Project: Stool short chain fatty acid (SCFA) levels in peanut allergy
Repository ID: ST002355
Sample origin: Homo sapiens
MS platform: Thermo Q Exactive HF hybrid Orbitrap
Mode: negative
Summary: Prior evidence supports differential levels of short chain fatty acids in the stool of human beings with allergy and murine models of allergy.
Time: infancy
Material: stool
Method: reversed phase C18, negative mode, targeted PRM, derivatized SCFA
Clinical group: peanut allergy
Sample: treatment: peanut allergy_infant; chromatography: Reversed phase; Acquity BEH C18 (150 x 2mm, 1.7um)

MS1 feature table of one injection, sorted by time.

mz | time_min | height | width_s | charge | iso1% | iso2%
452.1947 | 9.12 | 5.9e3 | 2 | - | - | -
344.9793 | 9.12 | 8.1e3 | 8 | - | - | -
190.0140 | 9.12 | 6.7e3 | 3 | - | - | -
171.8312 | 9.12 | 5.9e3 | 5 | - | - | -
425.1622 | 9.13 | 1.0e4 | 4 | - | - | -
199.9208 | 9.13 | 8.6e3 | 59 | - | - | -
359.1708 | 9.13 | 5.5e3 | 4 | - | - | -
342.0514 | 9.14 | 1.2e4 | 3 | - | - | -
215.0922 | 9.14 | 6.1e3 | 16 | - | - | -
320.8911 | 9.14 | 1.4e4 | 57 | - | - | -
180.9292 | 9.14 | 8.0e3 | 10 | - | - | -
246.1577 | 9.14 | 7.4e3 | 4 | - | - | -
493.2249 | 9.14 | 5.7e3 | 2 | - | - | -
442.1486 | 9.15 | 2.4e4 | 3 | 1 | 23 | -
344.0492 | 9.15 | 9.5e3 | 3 | - | - | -
166.0138 | 9.15 | 5.7e3 | 11 | - | - | -
307.1502 | 9.16 | 6.4e3 | 3 | - | - | -
280.1312 | 9.16 | 6.3e3 | 2 | - | - | -
168.0295 | 9.17 | 6.8e3 | 8 | - | - | -
392.8700 | 9.17 | 5.9e3 | 39 | - | - | -
443.0963 | 9.18 | 1.4e4 | 4 | - | - | -
160.9347 | 9.18 | 1.4e4 | 35 | - | - | -
242.8749 | 9.18 | 1.0e4 | 13 | - | - | -
266.1149 | 9.18 | 6.4e3 | 2 | - | - | -
255.0333 | 9.18 | 5.3e3 | 5 | - | - | -
324.1759 | 9.18 | 2.4e4 | 3 | - | - | -
413.2009 | 9.18 | 1.4e4 | 5 | - | - | -
386.8627 | 9.18 | 6.1e3 | 29 | - | - | -
191.0709 | 9.18 | 5.4e3 | 3 | - | - | -
451.1144 | 9.19 | 2.7e4 | 3 | - | - | -
478.1333 | 9.19 | 1.7e4 | 3 | - | - | -
411.1852 | 9.19 | 1.1e4 | 3 | - | - | -
224.8828 | 9.19 | 5.9e3 | 9 | - | - | -
315.1445 | 9.19 | 7.2e3 | 20 | - | - | -
380.1600 | 9.19 | 5.6e3 | 7 | - | - | -
413.1220 | 9.20 | 1.3e4 | 3 | - | - | -
285.1169 | 9.20 | 1.2e4 | 4 | - | - | -
432.8657 | 9.20 | 5.6e3 | 19 | - | - | -
364.1058 | 9.20 | 5.2e3 | 2 | - | - | -
321.1572 | 9.20 | 2.9e4 | 3 | - | - | -
